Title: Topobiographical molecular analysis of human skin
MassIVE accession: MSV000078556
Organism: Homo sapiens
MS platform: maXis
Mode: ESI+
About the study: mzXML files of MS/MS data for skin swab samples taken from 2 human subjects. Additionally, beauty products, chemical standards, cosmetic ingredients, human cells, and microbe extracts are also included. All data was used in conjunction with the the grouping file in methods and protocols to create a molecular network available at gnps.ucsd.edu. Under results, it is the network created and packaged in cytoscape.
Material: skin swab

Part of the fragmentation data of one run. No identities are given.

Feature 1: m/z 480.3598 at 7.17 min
Intense (over 25%): 468.846 469.346 469.848 471.322 471.823 477.357 478.363
Moderate (5 to 25%): 133.087 210.117 265.158 285.282 289.163 370.733 371.236 373.218 457.287 472.325 477.859

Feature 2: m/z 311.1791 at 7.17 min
Intense (over 25%): 105.072 118.079 135.044 161.098 162.098 203.103 255.103
Moderate (5 to 25%): 90.044 109.063 110.972 119.081 129.094 131.085 146.070 177.055 195.172 198.144 212.176

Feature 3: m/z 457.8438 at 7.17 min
Intense (over 25%): 446.832 447.333 449.309 449.812
Moderate (5 to 25%): 133.087 177.112 210.116 221.137 232.127 340.713 348.725 351.196 438.318 447.832 448.830 450.319 455.348 455.847

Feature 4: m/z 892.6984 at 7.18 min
Intense (over 25%): 133.085 177.111 875.635 876.630
Moderate (5 to 25%): 117.092 189.030 218.034 265.163 283.166 309.194 329.308 441.257 679.413 709.306 795.542 888.545 889.543 889.589

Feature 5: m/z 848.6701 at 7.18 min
Intense (over 25%): 117.093 133.087 831.609 832.604
Moderate (5 to 25%): 167.107 177.112 221.143 227.132 245.140 308.183 329.301 373.334 397.246 441.271 591.531 752.522 787.561 833.611

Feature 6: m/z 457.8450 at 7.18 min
Intense (over 25%): 351.200 446.831 447.333 447.831 449.310 449.813 455.346
Moderate (5 to 25%): 133.086 177.115 285.286 340.203 340.712 351.699 353.220 439.356 448.336 450.316 455.847

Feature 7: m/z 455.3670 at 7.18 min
Intense (over 25%): 446.832 447.330 449.310 449.812
Moderate (5 to 25%): 102.066 133.086 210.113 285.283 340.208 351.200 418.339 421.356 422.352 438.315 446.745 447.835 448.329 450.316

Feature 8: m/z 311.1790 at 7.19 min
Intense (over 25%): 135.044 161.095
Moderate (5 to 25%): 91.058 108.056 118.077 136.049 137.063 146.073 152.987 177.053 179.184 180.080 239.059 255.153 277.246 293.285 300.173 309.133

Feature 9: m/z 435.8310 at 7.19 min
Intense (over 25%): 425.319 427.295 427.798
Moderate (5 to 25%): 102.067 133.085 177.112 199.122 221.138 298.164 318.194 329.189 329.690 383.335 417.340 418.334 424.817 428.302 433.331

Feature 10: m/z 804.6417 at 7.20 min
Intense (over 25%): 133.085 787.576 788.580
Moderate (5 to 25%): 134.089 161.120 177.111 221.138 285.280 286.287 293.177 309.196 311.188 315.220 329.300 330.310 365.193 591.366 789.587

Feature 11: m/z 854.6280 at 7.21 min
Intense (over 25%): 209.074 211.149 306.141 483.260 833.594 850.636 851.517 851.636
Moderate (5 to 25%): 97.099 114.071 153.093 285.984 287.121 307.105 360.119 428.218 656.365 851.235

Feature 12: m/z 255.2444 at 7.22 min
Intense (over 25%): 107.085 109.102 111.119 121.101 135.117 137.133 139.112 149.133 153.128 163.147 167.145 177.164 219.210 237.222
Moderate (5 to 25%): 97.100 125.133 163.075 190.000

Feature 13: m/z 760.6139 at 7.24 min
Intense (over 25%): 133.086 743.553 744.555
Moderate (5 to 25%): 177.113 221.139 285.279 286.280 329.305 353.217 397.241 449.295 547.332 745.560
Faint (up to 5%): 97.101 283.176 354.221 441.262 523.418

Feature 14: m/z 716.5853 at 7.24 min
Intense (over 25%): 699.525 700.529
Moderate (5 to 25%): 133.087 177.113 178.114 221.138 285.280 286.276 309.191 329.304 330.315 353.216 397.239 415.252 503.306 549.439 701.533
Faint (up to 5%): 117.092

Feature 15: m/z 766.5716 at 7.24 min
Intense (over 25%): 177.115 307.263 365.129 483.378 745.551 762.584 763.581 764.593
Moderate (5 to 25%): 102.065 113.096 162.120 181.084 191.105 219.127 257.104 354.238 361.732 439.351

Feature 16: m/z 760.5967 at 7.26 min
Intense (over 25%): 102.069 177.109 214.106 221.136 283.176 285.276 320.189 329.296 359.689 402.060 507.257 509.234 547.335 621.416 639.376 677.485 743.558 744.546

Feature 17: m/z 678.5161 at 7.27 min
Intense (over 25%): 337.104 365.135 366.138
Moderate (5 to 25%): 338.109 674.533 675.532 676.539
Faint (up to 5%): 245.126 367.143 569.444

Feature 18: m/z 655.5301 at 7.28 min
Intense (over 25%): 125.130 131.071 133.087 141.160 177.111 197.227 221.141 265.165 269.250 285.277 286.281 327.206 329.305 330.313 337.106 338.110 415.261 459.280

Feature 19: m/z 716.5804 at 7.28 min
Intense (over 25%): 699.529 700.535
Moderate (5 to 25%): 121.099 126.100 131.076 133.088 141.115 215.143 263.145 272.269 307.154 353.233 387.214 424.347 472.261 534.182 714.474 715.079

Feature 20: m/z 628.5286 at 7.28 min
Intense (over 25%): 611.471 612.476
Moderate (5 to 25%): 133.086 177.111 265.166 285.277 309.193 329.307 415.256 416.255 523.413 567.448 613.483
Faint (up to 5%): 221.140 241.252 330.306 353.216 374.335

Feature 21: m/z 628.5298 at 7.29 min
Intense (over 25%): 611.473 612.475
Moderate (5 to 25%): 133.086 177.112 221.139 265.164 285.278 309.188 329.305 415.253
Faint (up to 5%): 241.253 286.284 330.309 353.215 416.257 479.394 523.415 613.479

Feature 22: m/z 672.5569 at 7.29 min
Intense (over 25%): 655.498 656.503
Moderate (5 to 25%): 133.086 151.114 161.113 164.080 177.113 221.138 265.160 266.167 285.277 329.304 330.307 365.139 459.282 496.231 657.510 670.483

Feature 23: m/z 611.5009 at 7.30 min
Intense (over 25%): 133.085 177.111 221.137 241.250 269.247 285.279 309.190 329.305 330.306 415.256 523.424
Moderate (5 to 25%): 117.090 223.151 239.148 265.167 365.151 371.228 479.391

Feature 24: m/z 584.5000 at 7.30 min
Intense (over 25%): 567.448 568.450
Moderate (5 to 25%): 133.086 177.114 265.166 285.279 327.205 329.304 371.226 372.237 373.235 569.455
Faint (up to 5%): 178.119 197.225 221.140 222.147 241.253 309.189

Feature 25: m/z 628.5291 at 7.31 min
Intense (over 25%): 133.085 329.308 611.474 612.474
Moderate (5 to 25%): 131.069 175.090 177.113 221.138 222.139 239.150 285.277 309.192 371.225 415.252 416.258 479.386 523.419 613.479

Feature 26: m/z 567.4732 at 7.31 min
Intense (over 25%): 133.086 134.086 177.112 221.140 241.252 269.247 285.280 286.281 329.303 371.226 372.232
Moderate (5 to 25%): 197.223 265.164 283.176 353.220 367.327 523.421 524.423

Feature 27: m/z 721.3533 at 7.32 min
Intense (over 25%): 105.034 177.092 178.094 232.076 250.090 363.246 365.134 599.286
Moderate (5 to 25%): 123.044 304.078 345.127 359.263 361.240 379.212 497.343 579.309 661.405 718.360

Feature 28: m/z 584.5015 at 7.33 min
Intense (over 25%): 567.446 568.450
Moderate (5 to 25%): 133.085 177.112 221.139 285.281 329.302 371.227 569.448
Faint (up to 5%): 131.071 161.116 241.251 265.161 283.177 309.191 330.306 372.234 523.426

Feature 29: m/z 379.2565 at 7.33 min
Intense (over 25%): 232.076 250.086
Moderate (5 to 25%): 177.071 203.073 204.080 251.089
Faint (up to 5%): 105.034 157.033 176.065 178.077 179.084 182.098 202.066 205.083 233.079 252.094 377.303

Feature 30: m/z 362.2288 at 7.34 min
Intense (over 25%): 105.034 163.075 203.073 204.080 232.076 250.086 251.087
Moderate (5 to 25%): 145.104 164.078 165.080 176.061 177.069 178.073 202.065 205.082 233.081
Faint (up to 5%): 106.038 179.076

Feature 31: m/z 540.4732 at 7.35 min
Intense (over 25%): 523.421
Moderate (5 to 25%): 133.086 177.112 221.139 285.279 327.201 329.305 524.424
Faint (up to 5%): 117.092 241.253 265.164 283.175 286.283 309.192 328.206 435.369 479.390 525.424

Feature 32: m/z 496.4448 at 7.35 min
Intense (over 25%): 479.395
Moderate (5 to 25%): 133.086 177.112 283.176 285.278 329.305 480.397
Faint (up to 5%): 117.090 197.223 221.138 241.253 265.163 284.181 286.282 330.306 391.342 435.365 481.398

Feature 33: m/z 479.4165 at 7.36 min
Intense (over 25%): 133.086 177.112 283.173 285.278
Moderate (5 to 25%): 117.090 127.150 134.091 141.160 195.126 197.224 221.137 239.149 241.250 265.170 284.176 329.303 391.340 435.372

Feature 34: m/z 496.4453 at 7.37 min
Intense (over 25%): 479.395 480.398
Moderate (5 to 25%): 133.086 177.113 283.176 285.279
Faint (up to 5%): 195.123 197.227 221.138 241.252 265.165 284.179 286.282 329.304 330.306 391.342 435.367 481.400

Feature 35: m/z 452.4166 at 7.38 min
Intense (over 25%): 239.149 435.368 436.372
Moderate (5 to 25%): 133.086 177.112 240.152 285.278 329.306 437.370
Faint (up to 5%): 134.090 151.094 195.121 197.230 221.138 241.252 286.280 347.317 391.344

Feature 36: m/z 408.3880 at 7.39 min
Intense (over 25%): 195.123 391.343
Moderate (5 to 25%): 133.086 177.112 285.279 392.345
Faint (up to 5%): 107.071 141.164 151.096 196.129 197.224 303.286 347.314 393.345

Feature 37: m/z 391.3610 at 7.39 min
Intense (over 25%): 133.086 195.124
Moderate (5 to 25%): 102.067 107.068 109.075 113.134 117.091 127.147 141.165 149.022 151.098 177.111 189.071 196.125 197.224 241.247 348.321 371.722

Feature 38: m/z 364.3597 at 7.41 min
Intense (over 25%): 133.087 151.096 347.316
Moderate (5 to 25%): 141.164 152.101 197.225 285.279 348.319
Faint (up to 5%): 105.033 107.069 113.132 127.148 139.148 155.181 163.073 241.251 349.324 351.702

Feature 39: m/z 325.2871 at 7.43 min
Intense (over 25%): 117.089 130.056 204.087 223.199 244.892 247.247 259.132 267.263 285.276 308.299 311.298

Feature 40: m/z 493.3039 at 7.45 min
Intense (over 25%): 413.325 414.326
Moderate (5 to 25%): 159.116 179.181 189.166 191.036 203.178 218.107 313.278 333.203 403.316 409.165 420.277 451.158 453.233 455.327 457.354 470.068

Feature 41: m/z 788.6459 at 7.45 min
Intense (over 25%): 115.112 117.093 173.157 174.154 231.192 233.063 273.126 276.190 278.054 327.289 337.105 347.275 411.370 421.354 523.351 673.910 771.590 786.503

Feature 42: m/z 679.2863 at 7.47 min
Intense (over 25%): 337.104 365.135 366.141
Moderate (5 to 25%): 338.107 367.142 513.427 612.378 677.463
Faint (up to 5%): 138.087 167.109 233.081 255.239 297.166 468.724 483.225 559.265 676.514 677.407

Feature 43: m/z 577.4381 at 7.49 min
Intense (over 25%): 309.277 310.281 337.105 365.134 568.895 569.404 571.372
Moderate (5 to 25%): 133.082 145.120 177.108 223.068 229.092 247.128 261.108 284.184 325.209 338.112 571.875

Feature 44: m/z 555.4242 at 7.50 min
Intense (over 25%): 309.279
Moderate (5 to 25%): 93.072 133.087 141.113 144.078 230.158 239.130 265.252 310.281 313.272 442.354 447.298 459.354 546.886 547.382 547.896 549.358 549.868

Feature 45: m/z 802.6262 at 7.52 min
Intense (over 25%): 283.264 284.266 785.553
Moderate (5 to 25%): 111.117 133.089 137.108 143.087 192.059 221.137 265.167 285.266 337.103 493.334 786.571 799.515 800.062 800.514 800.525

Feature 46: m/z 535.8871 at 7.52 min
Intense (over 25%): 309.279 457.350 533.386 533.883
Moderate (5 to 25%): 133.087 295.694 310.282 311.288 435.368 452.393 453.392 458.350 524.871 525.373 525.874 527.350 527.853 534.381

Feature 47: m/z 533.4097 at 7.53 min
Intense (over 25%): 309.278 310.282 435.367 452.393 457.350 524.874 525.375 527.352
Moderate (5 to 25%): 101.059 133.087 181.124 239.148 254.147 311.283 436.376 453.397 525.871 527.856

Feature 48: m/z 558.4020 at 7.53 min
Intense (over 25%): 107.050 163.118 181.128 265.137 283.156 301.164 302.164 309.278 414.991 439.337 474.316 547.373 549.863 555.318 555.399 555.899
Moderate (5 to 25%): 139.073 201.161

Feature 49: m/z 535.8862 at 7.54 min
Intense (over 25%): 457.349 458.356
Moderate (5 to 25%): 309.278 310.283 435.365 452.394 453.401 454.396 459.352 524.873 525.371 525.865 527.850 533.345 533.388 533.891 534.380
Faint (up to 5%): 239.146

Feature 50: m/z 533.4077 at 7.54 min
Intense (over 25%): 309.278 435.370 452.395 453.396 457.350
Moderate (5 to 25%): 133.084 173.123 310.279 313.274 321.243 353.296 479.369 524.871 525.383 525.878 527.857 531.321 531.365

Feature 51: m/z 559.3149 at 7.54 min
Intense (over 25%): 119.087 127.053 142.936 146.099 191.124 243.153 249.114 258.064 260.083 283.155 310.277 379.347 413.364 481.417 483.339 523.351 525.375 557.414

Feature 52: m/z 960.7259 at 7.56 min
Intense (over 25%): 309.279
Moderate (5 to 25%): 310.281 944.672
Faint (up to 5%): 107.085 125.095 137.035 153.132 193.976 242.289 307.865 368.319 439.361 441.365 481.326 503.375 943.651 945.657 957.633

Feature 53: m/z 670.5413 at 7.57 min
Intense (over 25%): 283.263 653.486
Moderate (5 to 25%): 177.112 265.168 284.267 327.285 366.143 654.489
Faint (up to 5%): 93.071 179.117 201.096 221.136 267.169 309.194 365.139 365.238 516.321 668.496

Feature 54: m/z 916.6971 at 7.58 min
Intense (over 25%): 309.279 310.284
Moderate (5 to 25%): 121.100 321.932 341.939 360.931 453.946 545.952 565.962 657.964 677.976 678.986 789.993 899.620
Faint (up to 5%): 311.285 433.941 477.317 900.615

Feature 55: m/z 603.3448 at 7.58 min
Intense (over 25%): 119.090 159.119 162.143 239.088 365.136 418.758 583.437 601.403
Moderate (5 to 25%): 125.933 127.071 277.133 305.174 309.273 403.241 470.345 485.389 582.413 601.237

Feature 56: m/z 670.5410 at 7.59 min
Intense (over 25%): 283.263
Moderate (5 to 25%): 133.093 177.112 199.128 284.267 326.208 653.481 654.480 655.492 667.413 667.471
Faint (up to 5%): 143.085 149.096 434.279 458.796 508.409 661.939 668.528

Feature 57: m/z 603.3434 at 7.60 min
Intense (over 25%): 105.037 132.114 142.938 239.164 243.116 243.153 261.107 282.258 285.279 303.222 326.222 365.140 366.140 427.272 483.363 523.438 601.406 601.450

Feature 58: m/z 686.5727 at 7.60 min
Intense (over 25%): 134.093 160.124 209.152 218.046 266.163 269.286 283.123 327.232 343.323 344.318 482.254 590.429 633.913 636.389 652.489 669.511 670.523 684.457

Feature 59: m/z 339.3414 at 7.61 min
Intense (over 25%): 337.106
Moderate (5 to 25%): 95.084 143.108 149.132 150.150 163.075 163.147 171.138 181.157 191.179 195.173 199.179 219.211 233.227 251.241 303.305 321.312 322.323

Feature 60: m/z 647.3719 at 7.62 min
Intense (over 25%): 142.939 239.087 337.103 527.391
Moderate (5 to 25%): 108.093 241.108 244.131 265.103 309.130 411.310 440.342 499.354 523.362 528.398 637.461 639.922 644.526 645.457

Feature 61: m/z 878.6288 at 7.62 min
Intense (over 25%): 187.132 224.138 269.103 279.232 309.281 365.135 367.148 386.248 451.314 485.308 595.326 596.340 874.639 875.600 875.642 876.527 876.593 876.631

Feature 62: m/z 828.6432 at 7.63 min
Intense (over 25%): 309.279
Moderate (5 to 25%): 310.282 811.573
Faint (up to 5%): 89.060 95.084 107.082 151.110 173.154 219.071 231.198 232.203 265.255 281.179 311.286 335.309 471.347 812.578 825.505

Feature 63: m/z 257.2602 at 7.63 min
Intense (over 25%): 95.089 102.063 103.075 111.083 115.078 117.090 122.109 125.095 135.115 140.108 149.130 159.140 163.149 167.143 173.151 187.168 195.176 201.188

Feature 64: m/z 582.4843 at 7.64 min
Intense (over 25%): 283.263
Moderate (5 to 25%): 176.099 241.145 284.267 383.210 411.205 456.257 501.374 502.380 565.432 566.425 579.354 579.395 580.360 580.400 580.446
Faint (up to 5%): 289.146 567.441

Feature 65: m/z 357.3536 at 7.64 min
Intense (over 25%): 163.075
Moderate (5 to 25%): 105.034 149.134 177.165 191.179 195.177 209.186 237.225 303.303 321.316 355.282
Faint (up to 5%): 136.120 140.127 153.128 157.123 181.157 306.120 331.219

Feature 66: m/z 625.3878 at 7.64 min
Intense (over 25%): 545.403 546.406
Moderate (5 to 25%): 169.198 184.074 270.281 295.183 614.939 622.445 623.455
Faint (up to 5%): 133.086 292.261 441.343 537.339 540.440 591.414 602.420 608.435 617.414

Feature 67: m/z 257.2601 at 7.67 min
Intense (over 25%): 101.058 103.076 111.079 117.090 121.101 125.097 131.105 137.131 139.112 145.122 149.132 159.136 163.074 187.168 201.187 215.205 219.206 220.212

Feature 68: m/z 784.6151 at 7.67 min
Intense (over 25%): 309.280 310.283
Moderate (5 to 25%): 107.086 109.106 121.101 133.085 135.120 187.116 189.131 231.052 249.152 310.322 311.290 767.552 768.553 780.429 781.415 782.406

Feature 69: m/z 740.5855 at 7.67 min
Intense (over 25%): 309.279
Moderate (5 to 25%): 310.281 723.523 724.529 737.398
Faint (up to 5%): 109.099 177.109 184.895 209.114 265.161 273.264 311.288 353.303 616.444 679.507 689.456 725.535 736.400

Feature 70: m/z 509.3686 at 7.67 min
Intense (over 25%): 283.175 493.409 494.414
Moderate (5 to 25%): 119.088 129.062 133.084 137.134 165.123 177.112 193.130 203.182 221.136 265.168 299.300 351.702 357.284 495.408 507.321

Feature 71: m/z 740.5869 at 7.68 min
Intense (over 25%): 309.279 723.528
Moderate (5 to 25%): 133.087 310.283 441.352 724.532 737.397
Faint (up to 5%): 177.110 185.119 219.127 306.363 309.193 311.284 312.740 413.272 725.521 736.399 738.393

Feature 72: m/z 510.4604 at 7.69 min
Intense (over 25%): 493.409
Moderate (5 to 25%): 133.084 177.110 195.120 211.241 283.175 299.296 343.317 494.412 495.418
Faint (up to 5%): 221.137 266.185 284.171 302.700 390.201 458.826 496.421 507.337

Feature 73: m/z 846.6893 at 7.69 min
Intense (over 25%): 111.042 117.089 160.998 163.149 173.153 173.992 175.132 175.164 250.216 289.240 347.281 445.987 507.363 721.513 765.532 766.537 830.647 843.609

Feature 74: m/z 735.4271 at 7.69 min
Intense (over 25%): 309.279 615.445 616.451 634.456 635.465
Moderate (5 to 25%): 93.073 193.152 200.967 239.095 337.115 339.971 365.124 415.246 440.024 551.455 617.442 633.447 689.495
